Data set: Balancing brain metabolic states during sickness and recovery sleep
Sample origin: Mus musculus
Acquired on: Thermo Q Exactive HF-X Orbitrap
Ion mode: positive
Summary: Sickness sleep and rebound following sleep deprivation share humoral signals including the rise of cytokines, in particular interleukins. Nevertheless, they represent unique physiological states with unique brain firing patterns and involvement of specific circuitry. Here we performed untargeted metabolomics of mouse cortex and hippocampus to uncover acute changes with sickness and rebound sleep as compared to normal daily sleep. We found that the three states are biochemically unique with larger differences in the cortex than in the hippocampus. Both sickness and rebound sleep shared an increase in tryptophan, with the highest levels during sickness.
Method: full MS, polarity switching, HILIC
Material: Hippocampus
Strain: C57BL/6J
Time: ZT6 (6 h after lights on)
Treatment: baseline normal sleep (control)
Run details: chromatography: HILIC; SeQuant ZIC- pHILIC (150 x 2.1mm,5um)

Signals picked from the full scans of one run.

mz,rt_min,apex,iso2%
215.1640,2.00,6.9e5,-
329.0046,2.00,5.5e5,-
79.0212,2.00,4.7e5,-
314.1463,2.00,4.5e5,-
445.1641,2.00,3.1e5,-
397.2708,2.02,2.8e5,-
284.3346,2.06,7.0e5,-
212.1208,2.06,6.0e5,-
130.1590,2.08,8.5e5,-
171.1378,2.10,4.3e5,-
123.0524,2.11,8.8e5,-
192.1643,2.15,2.7e5,-
123.0662,2.17,1.2e6,-
192.1540,2.17,3.1e5,-
280.1621,2.19,3.1e5,-
118.0862,2.21,5.5e6,-
174.1488,2.21,4.9e6,-
235.9128,2.23,6.7e5,-
233.9146,2.23,6.4e5,-
130.9665,2.24,2.9e5,-
124.0522,2.28,1.1e6,-
123.0526,2.32,1.4e6,-
181.0212,2.32,2.6e5,-
123.0444,2.34,1.5e6,-
202.1567,2.34,3.1e5,-
134.0447,2.34,2.8e5,-
212.1011,2.36,3.1e5,-
210.1487,2.39,3.9e5,-
73.0647,2.39,3.8e5,-
222.0524,2.41,3.6e6,-
85.0760,2.41,3.5e5,-
124.0868,2.43,4.6e6,-
219.1742,2.43,4.1e5,-
220.1820,2.45,2.9e5,-
135.1015,2.47,3.0e6,-
663.4528,2.47,5.0e5,-
74.0600,2.49,5.8e6,-
83.0603,2.49,4.8e6,-
99.0553,2.49,2.4e6,-
97.0760,2.49,1.7e6,-
151.0973,2.49,1.3e6,-
137.0822,2.49,6.6e5,-
154.0976,2.49,4.6e5,-
90.0550,2.49,4.5e5,-
117.0910,2.51,2.6e5,-
124.0523,2.53,1.1e6,-
664.4564,2.54,3.0e5,-
123.0438,2.56,1.4e6,-
339.3446,2.56,3.7e5,-
135.1015,2.58,3.2e6,-
327.2525,2.58,1.3e6,-
103.0866,2.58,1.3e6,-
110.0713,2.62,4.0e6,-
126.1025,2.62,3.9e6,-
151.0978,2.62,3.6e6,-
97.0760,2.62,3.2e6,-
101.0709,2.62,2.6e6,-
111.0916,2.62,2.1e6,-
153.1134,2.62,2.1e6,-
178.1087,2.62,1.4e6,-
190.1088,2.62,1.1e6,-
128.1181,2.62,1.0e6,-
202.1089,2.62,6.8e5,-
180.1243,2.62,6.4e5,-
114.1024,2.62,6.0e5,-
276.1955,2.62,4.4e5,-
203.1037,2.62,3.0e5,-
206.1400,2.62,2.8e5,-
212.1492,2.62,2.7e5,-
122.0713,2.64,2.7e6,-
163.0977,2.64,1.8e6,-
136.0869,2.64,1.7e6,-
149.0822,2.64,1.3e6,-
176.0931,2.64,1.2e6,-
95.0603,2.64,8.2e5,-
192.1243,2.64,8.1e5,-
302.1958,2.64,6.9e5,-
167.1291,2.64,6.4e5,-
202.1560,2.64,5.7e5,-
217.1195,2.64,5.1e5,-
148.0604,2.64,3.6e5,-
219.1351,2.64,3.2e5,-
256.1304,2.64,3.2e5,-
183.1241,2.64,3.2e5,-
99.0552,2.66,4.0e6,-
140.0818,2.66,2.0e6,-
81.0447,2.66,1.6e6,-
76.0393,2.66,1.3e6,-
99.0916,2.66,1.0e6,-
115.0502,2.66,8.0e5,-
202.2026,2.66,7.4e5,-
70.0651,2.66,6.7e5,-
94.0651,2.66,6.0e5,-
181.1082,2.66,5.8e5,-
256.1752,2.66,3.3e5,-
129.0658,2.66,2.9e5,-
84.0808,2.67,1.3e6,-
517.4288,2.67,8.6e5,-
359.2171,2.67,3.1e5,-
132.1019,2.69,3.1e6,-
526.2922,2.71,1.8e6,-
123.0663,2.71,1.6e6,-
502.2922,2.71,9.2e5,-
426.3572,2.71,6.6e5,-
361.2731,2.71,2.7e5,-
516.4253,2.73,2.5e6,-
87.0917,2.73,2.2e6,-
104.1069,2.73,9.1e5,-
76.0392,2.73,8.4e5,-
464.3132,2.73,5.4e5,-
162.0582,2.73,4.8e5,-
383.3150,2.73,4.5e5,-
205.1195,2.73,3.0e5,-
158.0924,2.73,2.9e5,-
110.0713,2.75,4.5e6,-
151.0979,2.75,3.2e6,-
303.0736,2.75,5.3e5,-
241.1544,2.75,5.1e5,-
328.2559,2.75,3.3e5,-
118.0862,2.77,4.5e6,-
114.0662,2.77,2.0e6,-
544.4566,2.77,1.6e6,-
202.1754,2.77,1.5e6,-
202.2037,2.77,1.1e6,-
202.1742,2.77,1.1e6,-
204.1242,2.77,5.3e5,-
202.1725,2.77,5.1e5,-
902.8159,2.77,3.3e5,-
300.2013,2.77,3.1e5,-
180.1593,2.79,4.0e5,-
89.0597,2.79,3.3e5,-
262.1435,2.79,3.2e5,-
123.0452,2.81,1.8e6,-
191.0855,2.81,3.4e5,-
332.1852,2.81,2.7e5,-
383.2171,2.82,3.2e5,-
195.1226,2.84,1.1e6,-
108.0556,2.84,5.2e5,-
313.1753,2.84,5.0e5,-
572.4878,2.84,4.4e5,-
112.0506,2.84,4.2e5,-
124.0890,2.84,4.1e5,-
125.0902,2.86,4.0e6,-
151.0978,2.86,3.1e6,-
122.0714,2.86,3.0e6,-
166.0975,2.86,2.7e6,-
136.0869,2.86,2.1e6,-
111.0917,2.86,2.1e6,-
163.0978,2.86,1.9e6,-
149.0822,2.86,1.7e6,-
138.1026,2.86,1.6e6,-
125.0822,2.86,1.6e6,-
178.1087,2.86,1.4e6,-
100.0631,2.86,1.3e6,-
176.0931,2.86,1.3e6,-
95.0604,2.86,1.1e6,-
99.0917,2.86,9.6e5,-
230.1400,2.86,8.9e5,-
179.0927,2.86,7.6e5,-
181.1084,2.86,7.3e5,-
217.1194,2.86,7.0e5,-
85.0396,2.86,6.9e5,-
180.1243,2.86,6.0e5,-
111.0553,2.86,5.4e5,-
100.0505,2.86,5.3e5,-
97.0635,2.86,5.1e5,-
152.1183,2.86,5.0e5,-
121.0761,2.86,4.9e5,-
144.0768,2.86,4.8e5,-
169.1084,2.86,4.6e5,-
135.0665,2.86,4.3e5,-
215.1038,2.86,4.2e5,-
107.0604,2.86,4.1e5,-
189.1133,2.86,3.9e5,-
150.0662,2.86,3.3e5,-
141.0771,2.86,3.3e5,-
209.1032,2.86,2.9e5,-
369.3513,2.86,2.8e5,-
81.0447,2.88,2.7e6,-
113.0709,2.88,2.5e6,-
84.0556,2.88,2.1e6,-
142.0975,2.88,8.6e5,-
138.0662,2.88,6.5e5,-
183.1241,2.88,3.7e5,-
111.0796,2.88,3.1e5,-
71.0604,2.88,3.0e5,-
74.0600,2.90,3.6e6,-
207.1240,2.90,1.7e6,-
87.0553,2.90,9.9e5,-
140.1182,2.90,6.8e5,-
70.0652,2.90,5.5e5,-
192.0689,2.90,5.2e5,-
130.0974,2.90,4.7e5,-
149.1172,2.90,4.6e5,-
144.1131,2.90,3.6e5,-
113.1073,2.90,3.2e5,-
158.0924,2.90,2.5e5,-
210.0795,2.92,5.0e6,-
126.1025,2.92,4.4e6,-
97.0761,2.92,4.0e6,-
101.0709,2.92,3.8e6,-
151.0978,2.92,3.4e6,-
87.0917,2.92,2.5e6,-
165.1135,2.92,2.4e6,-
137.0822,2.92,2.3e6,-
73.0760,2.92,2.1e6,-
153.1135,2.92,2.0e6,-
140.0818,2.92,1.9e6,-
139.0978,2.92,1.2e6,-
124.0978,2.92,1.0e6,-
115.0502,2.92,1.0e6,-
76.0393,2.92,1.0e6,-
127.0865,2.92,7.0e5,-
114.1026,2.92,6.7e5,-
188.0931,2.92,6.7e5,-
193.1335,2.92,6.6e5,-
194.1400,2.92,4.7e5,-
228.2321,2.92,4.3e5,-
129.1022,2.92,4.2e5,-
155.0927,2.92,4.1e5,-
179.1291,2.92,4.0e5,-
231.1352,2.92,3.8e5,-
230.2477,2.92,3.8e5,-
481.3116,2.92,3.2e5,-
361.1866,2.92,3.1e5,-
169.1448,2.92,3.0e5,-
156.1131,2.92,3.0e5,-
194.1036,2.92,2.9e5,-
113.0960,2.92,2.7e5,-
200.1645,2.92,2.6e5,-
106.0863,2.94,2.1e6,-
400.3417,2.94,2.0e6,-
544.3390,2.94,1.4e6,-
167.0928,2.94,9.0e5,-
148.0869,2.94,7.7e5,-
152.0819,2.94,7.5e5,-
134.0713,2.94,7.4e5,-
125.0838,2.94,6.4e5,-
256.1652,2.94,6.3e5,-
208.1079,2.94,6.2e5,-
647.4580,2.94,5.9e5,-
206.1400,2.94,5.2e5,-
102.0662,2.94,4.3e5,-
82.0651,2.94,4.0e5,-
310.1775,2.96,4.0e6,-
454.2921,2.96,3.4e6,-
372.3104,2.96,3.0e6,-
176.0376,2.96,3.0e6,-
130.0863,2.96,2.6e6,-
520.3392,2.96,1.5e6,-
245.1382,2.96,1.2e6,-
494.3237,2.96,1.1e6,-
201.3452,2.96,1.1e6,-
242.2839,2.96,9.2e5,-
298.0965,2.97,5.3e6,-
219.1339,2.97,5.0e6,-
96.0444,2.97,2.9e6,-
323.1696,2.97,2.9e6,-
79.0412,2.97,2.6e6,-
146.1175,2.97,2.3e6,-
184.1696,2.97,2.1e6,-
203.0180,2.97,2.1e6,-
119.0604,2.97,2.1e6,-
229.1545,2.97,2.0e6,-
170.1175,2.97,2.0e6,-
309.1541,2.97,1.7e6,-
260.1604,2.97,1.3e6,-
187.0965,2.97,1.3e6,-
240.2317,2.97,1.2e6,-
164.0818,2.97,1.2e6,-
116.0706,2.97,1.1e6,-
374.1936,2.97,1.1e6,-
231.1232,2.97,1.0e6,-
142.1225,2.97,9.9e5,-
204.1238,2.97,8.9e5,-
228.1231,2.97,8.6e5,-
147.0656,2.97,8.2e5,-
122.0601,2.97,8.1e5,-
110.0600,2.97,7.6e5,-
97.0396,2.97,7.6e5,-
128.0705,2.97,6.6e5,-
160.0968,2.97,6.1e5,-
118.0651,2.97,5.9e5,-
81.0699,2.97,5.8e5,-
97.0648,2.97,4.4e5,-
127.0502,2.99,2.1e6,-
177.0869,2.99,1.9e6,-
159.0763,2.99,1.8e6,-
147.0763,2.99,1.3e6,-
245.1495,2.99,1.2e6,-
193.1084,2.99,1.0e6,-
175.1075,2.99,7.8e5,-
310.2221,2.99,6.6e5,-
183.0417,2.99,5.7e5,-
213.1134,2.99,4.7e5,-
90.0913,2.99,4.5e5,-
84.0444,2.99,4.1e5,-
129.0658,2.99,4.0e5,-
72.0444,2.99,3.7e5,-
246.1871,2.99,3.6e5,-
194.0846,3.01,4.3e6,-
434.1948,3.01,1.9e6,-
264.2682,3.01,6.2e5,-
380.2555,3.03,1.6e6,-
132.0655,3.03,9.3e5,-
191.0484,3.03,8.8e5,-
517.4287,3.03,7.0e5,-
260.1853,3.03,5.9e5,-
714.4678,3.03,4.4e5,-
134.0812,3.03,3.0e5,-
206.1750,3.03,2.7e5,-
250.0931,3.05,1.2e6,-
188.0929,3.05,4.2e5,-
175.0979,3.05,4.1e5,-
179.0927,3.05,4.0e5,-
165.0770,3.05,4.0e5,-
176.0932,3.05,3.9e5,-
138.0662,3.05,3.0e5,-
161.0821,3.05,2.9e5,-
108.0555,3.05,2.8e5,-
221.1148,3.05,2.7e5,-
141.0771,3.05,2.6e5,-
196.1179,3.07,2.1e6,-
90.0549,3.07,4.4e5,-
285.2977,3.07,3.2e5,-
155.1065,3.07,2.8e5,-
181.1082,3.07,2.6e5,-
202.1756,3.09,6.7e5,-
240.0711,3.09,4.5e5,-
663.4527,3.09,3.7e5,-
113.0596,3.09,3.3e5,-
194.0845,3.10,4.8e6,-
191.0854,3.10,3.1e5,-
168.0687,3.10,3.0e5,-
220.1228,3.12,5.9e5,-
220.1115,3.12,5.5e5,-
212.0888,3.12,4.9e5,-
220.1434,3.12,3.8e5,-
220.1259,3.12,3.3e5,-
324.0911,3.14,3.3e5,-
102.0549,3.14,2.9e5,-
122.0811,3.16,1.5e6,-
146.9803,3.16,4.5e5,-
126.0219,3.16,3.5e5,-
203.1026,3.16,3.1e5,-
202.1074,3.18,2.5e6,-
184.0967,3.18,1.2e6,-
423.1822,3.18,7.4e5,-
242.0995,3.18,7.3e5,-
246.1141,3.18,4.6e5,-
171.1491,3.18,4.0e5,-
323.1808,3.18,3.6e5,-
212.0692,3.18,3.5e5,-
315.1580,3.18,2.9e5,-
168.0324,3.20,3.7e5,-
185.0919,3.20,2.6e5,-
214.0990,3.22,4.2e5,-
356.2871,3.22,3.0e5,-
203.1836,3.24,5.5e6,-
85.0760,3.24,1.6e6,-
383.3150,3.24,3.9e5,-
239.1388,3.27,4.6e6,-
545.4599,3.27,4.1e5,-
246.1697,3.29,1.2e6,-
212.0893,3.29,4.8e5,-
372.1859,3.29,3.9e5,-
337.1488,3.31,2.3e6,-
355.1593,3.31,1.8e6,-
110.0712,3.31,1.1e6,-
219.0862,3.31,7.9e5,-
101.0345,3.31,3.6e5,-
212.0901,3.33,4.5e5,-
212.1193,3.35,3.4e5,-
99.0440,3.35,3.1e5,-
85.0760,3.39,4.4e6,-
98.0712,3.39,1.9e6,-
113.0345,3.39,1.3e6,-
112.0869,3.39,1.1e6,-
103.0865,3.39,1.0e6,-
110.0712,3.39,8.3e5,-
97.0760,3.39,7.0e5,-
128.1182,3.39,3.4e5,-
194.0845,3.42,4.9e6,-
239.1388,3.42,4.5e6,-
171.0763,3.42,5.8e5,-
150.1124,3.44,6.5e5,-
172.2058,3.44,4.7e5,-
212.0701,3.46,3.9e5,-
144.0655,3.50,4.4e5,-
212.0892,3.52,3.9e5,-
239.1388,3.61,4.3e6,-
162.0760,3.63,1.0e6,-
205.1180,3.63,2.7e5,-
120.0655,3.63,2.6e5,-
85.0760,3.65,6.6e5,-
180.0325,3.65,5.3e5,-
245.1494,3.68,6.3e5,-
212.0989,3.72,9.4e5,-
253.1279,3.72,5.0e5,-
212.1019,3.72,4.1e5,-
